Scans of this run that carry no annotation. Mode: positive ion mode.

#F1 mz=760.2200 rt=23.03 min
strong (>30%): 149.0449 221.0845 225.0431 281.0511 282.0516 283.0482 299.0616 300.0622 301.0592 341.0174 342.0186 343.0156 355.0698 357.0674 359.0284 361.0260 415.0373 417.0344
medium (5-30%): 147.0655 356.0706 360.0286 416.0378

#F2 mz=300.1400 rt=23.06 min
strong (>30%): 282.0533 283.1759
medium (5-30%): 145.1145 155.0785 167.9250 182.0265 214.0895 228.1714 239.7809 258.8660
weak (<5%): 179.0600 212.0239 255.1028

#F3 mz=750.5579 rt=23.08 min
strong (>30%): 732.5682
medium (5-30%): 479.4695 481.4415 582.3013 592.1717 614.3581 663.5145 665.4777 682.4719 687.6873 689.7453 690.5009 692.6616 707.6108 708.6690 709.4739 714.5557 715.5680 721.3386 723.5837 731.7477 733.5046

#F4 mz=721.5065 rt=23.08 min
strong (>30%): 101.9884 123.0413 137.0550 147.0300 181.0863 241.2493 243.7702 247.1075 264.7772 278.9270 371.1534 373.0051 386.8661 405.9347 478.1876 549.3075 630.9883 661.4382 674.0590 677.2790 691.6117

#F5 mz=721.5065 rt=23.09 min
strong (>30%): 606.6027 661.5861 685.6190 686.7527 702.9409 703.5997 704.3963
medium (5-30%): 487.3859 575.4547 589.4155 591.0807 632.7736 633.4841 636.6115 647.4477 660.9338 662.9110 674.2742 675.6520 676.7156 677.4302 694.6046

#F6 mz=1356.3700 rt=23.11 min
strong (>30%): 325.0796 355.1407 429.1714 476.0515 1024.1398 1052.3715 1224.9825 1245.4866 1263.4092 1266.8898 1320.1906 1321.1764 1337.5297 1338.9220
medium (5-30%): 402.9752 477.4585 489.1095 653.1033 1096.8287 1296.7534 1307.1415 1313.6432

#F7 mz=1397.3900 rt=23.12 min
strong (>30%): 354.9132 524.4333 827.7294 997.5776 1114.7327 1193.1034 1224.4867 1226.8417 1261.4211 1263.3541 1325.7731 1350.8699 1352.7037 1378.8899 1379.9241
medium (5-30%): 961.2085 1019.4598 1065.4182 1175.4502 1183.8022 1361.8641 1367.8655

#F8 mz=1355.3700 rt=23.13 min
strong (>30%): 281.0380 340.9331 354.9884 400.9722 429.0484 476.1360 564.1573 637.1663 710.9757 936.8013 1000.1821 1318.8070 1320.5168 1336.8534 1337.9962
medium (5-30%): 563.1430 719.4891 727.1339 939.3491 1125.9325 1193.7021 1295.1715

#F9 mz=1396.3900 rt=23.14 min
strong (>30%): 397.0925 561.2866 642.5515 654.8033 897.8090 922.7109 1042.0256 1063.8998 1143.8284 1227.3680 1307.7959 1317.6709 1330.1205 1351.8662 1359.9707 1377.9087 1378.7407 1387.9163
medium (5-30%): 895.6173 1281.5627 1335.9558 1379.9100

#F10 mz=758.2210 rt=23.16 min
strong (>30%): 149.0450 221.0846 225.0432 281.0515 299.0620 341.0180 355.0704 359.0290 415.0373
medium (5-30%): 147.0658 167.0556 207.0325 239.0954 266.9990 285.0100 326.9663 344.9772 400.9854 429.0888 475.0041
weak (<5%): 503.1099

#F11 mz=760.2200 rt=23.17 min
strong (>30%): 149.0449 221.0842 225.0432 281.0512 282.0512 283.0486 299.0620 301.0588 341.0176 343.0154 355.0697 357.0674 359.0289 361.0264 415.0367 417.0353
medium (5-30%): 147.0654 239.0951 300.0619 342.0182 356.0705 416.0361

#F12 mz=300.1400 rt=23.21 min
strong (>30%): 282.1996 283.1215
medium (5-30%): 213.1300 240.2823 241.0990 242.0076 264.2605 265.3032
weak (<5%): 106.1035 149.1958

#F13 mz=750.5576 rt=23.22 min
strong (>30%): 663.5239 709.4146 715.5717 731.7634 732.4886 733.4055
medium (5-30%): 580.7546 620.4070 648.3162 652.6058 662.9175 666.2053 689.6027 690.5809 691.6975 692.4882 703.5408 711.7641 714.5819 718.7524 719.8906 723.9516

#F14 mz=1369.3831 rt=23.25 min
strong (>30%): 1334.9991
medium (5-30%): 325.0265 326.0952 340.9220 342.8631 355.2059 356.0768 429.2063 430.1770 431.0493 504.1923 519.1653 1319.1626 1333.5487
weak (<5%): 1124.9625

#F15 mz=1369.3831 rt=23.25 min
strong (>30%): 429.0805 1333.1398 1334.1768
medium (5-30%): 324.9934 341.0301 355.0522 356.0980 359.8103 371.1425 372.1089 430.0627 445.0077 446.0044 503.1235 1308.2728 1309.2217 1316.3468 1350.4733
weak (<5%): 326.0587 1116.9249 1284.3273 1327.1459

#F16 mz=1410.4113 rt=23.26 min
strong (>30%): 517.3562 743.7206 829.5018 876.3580 879.8713 901.7479 912.9169 1113.7061 1126.8661 1179.3583 1266.8749 1277.8885 1283.6084 1289.4883 1310.6057 1350.7902 1359.9417 1364.3829 1383.4940 1391.8843 1393.1144
medium (5-30%): 849.5912

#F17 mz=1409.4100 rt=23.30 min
strong (>30%): 1148.0562 1277.0408 1373.0596 1390.4502 1391.5134 1392.3073
medium (5-30%): 619.3346 967.1240 987.8673 1001.4609 1073.0858 1252.1403 1270.3820 1295.8094 1343.9928 1344.9729 1351.5601 1357.2164 1406.9805
weak (<5%): 797.8276

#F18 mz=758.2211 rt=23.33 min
strong (>30%): 149.0449 221.0844 225.0429 281.0513 299.0618 341.0178 355.0701 359.0287 415.0370
medium (5-30%): 147.0657 167.0555 207.0325 239.0952 266.9991 285.0098 326.9660 344.9767 429.0885 475.0042
weak (<5%): 400.9848 503.1087

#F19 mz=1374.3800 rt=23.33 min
strong (>30%): 166.8107 177.1152 184.1174 236.1401 246.9276 248.7316 359.0727 372.7893 542.1557 585.2350 662.4562 704.0735 724.8013 760.3809 795.8602 948.9832 968.0553 1329.3955 1360.0916

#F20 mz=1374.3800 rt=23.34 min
strong (>30%): 343.2192 344.1362 357.8564 761.3121 798.3180 1131.6847 1150.9065 1249.7935 1278.1001 1286.1362 1330.7009 1337.2087 1338.3585 1339.1422 1343.8855 1347.5891 1355.4860
medium (5-30%): 671.5880 1084.0143 1165.5050 1310.5311 1314.0355

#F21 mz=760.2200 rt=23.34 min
strong (>30%): 149.0449 221.0844 225.0428 281.0510 282.0515 283.0483 299.0620 301.0593 341.0171 343.0151 357.0683 359.0294 361.0255 415.0366 417.0358
medium (5-30%): 147.0655 239.0951 300.0623 342.0181 355.0697 356.0708 360.0295

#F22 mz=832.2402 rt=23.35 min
strong (>30%): 149.0449 221.0845 281.0514 299.0619 355.0702
medium (5-30%): 147.0657 225.0430 239.0952 266.9991 285.0098 326.9660 341.0179 344.9767 359.0287 400.9848 415.0370 429.0888
weak (<5%): 167.0556 207.0325 418.9951

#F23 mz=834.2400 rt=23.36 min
strong (>30%): 149.0449 221.0844 281.0513 299.0618 355.0701 356.0705 357.0677
medium (5-30%): 222.0850 223.0807 225.0430 239.0952 282.0518 283.0486 285.0097 300.0623 301.0593 341.0174 343.0160 359.0283 361.0258 415.0366 417.0342

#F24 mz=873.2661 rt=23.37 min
strong (>30%): 714.7381 812.8571 813.6398 826.9115 837.1764 854.9503 856.4741
medium (5-30%): 309.3856 423.1472 503.3719 557.5721 620.4468 715.8562 743.6657 756.7063 773.6406 775.4578 798.6389 827.9076 835.2898 838.6604 855.6686

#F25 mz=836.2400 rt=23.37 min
strong (>30%): 149.0449 221.0845 223.0807 281.0513 283.0485 299.0617 355.0703 356.0706 357.0677 358.0681
medium (5-30%): 151.0417 222.0850 225.0431 239.0951 282.0516 287.0069 300.0622 301.0589 343.0154 359.0640 361.0259 417.0348

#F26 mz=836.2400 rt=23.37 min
strong (>30%): 355.0535 356.0410 357.0438 358.0359
medium (5-30%): 221.0307 267.1036 268.0403 268.9924 281.0329 282.0402 283.0350 284.0656 285.0148 343.0540 359.0394 431.0800 432.0054 433.0686 505.0731 506.0551 507.1258
weak (<5%): 301.0371

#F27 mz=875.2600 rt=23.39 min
strong (>30%): 470.4845 728.9401 810.8969 813.8986 824.5146 827.0369 837.4130 845.7033 856.5443
medium (5-30%): 673.7523 716.7757 759.5051 779.2819 796.6436 815.7427 816.8582 840.7335 858.0543

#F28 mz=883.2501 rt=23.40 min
strong (>30%): 823.5526 864.5925 865.5934
medium (5-30%): 502.9603 563.2631 573.1309 615.0101 639.9327 735.6592 755.5368 756.3503 762.4512 781.5286 793.4359 795.8000 820.5839 821.5297 824.5399 850.6734 851.6622 853.4453 866.3251

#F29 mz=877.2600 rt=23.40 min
strong (>30%): 859.6070
medium (5-30%): 279.8452 339.0964 356.9757 408.2897 421.4416 433.0791 511.3816 533.1456 570.4828 601.4226 659.3522 699.5409 706.4963 740.7529 741.7410 779.4995 787.5355 798.6348 816.8646 829.1047 850.6448

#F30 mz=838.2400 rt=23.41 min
strong (>30%): 356.0212 357.0158 358.0007 359.0074
medium (5-30%): 268.9740 270.9269 281.0110 282.0084 282.9875 284.0008 284.9941 354.9995 360.0144 360.9679 431.0211 432.0277 433.1311 505.0319 506.0256 507.0402 508.0555 820.8813

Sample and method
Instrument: LTQ Velos ETD
Run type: blank
Method: LC-MS/MS lipidomics, positive mode
Project: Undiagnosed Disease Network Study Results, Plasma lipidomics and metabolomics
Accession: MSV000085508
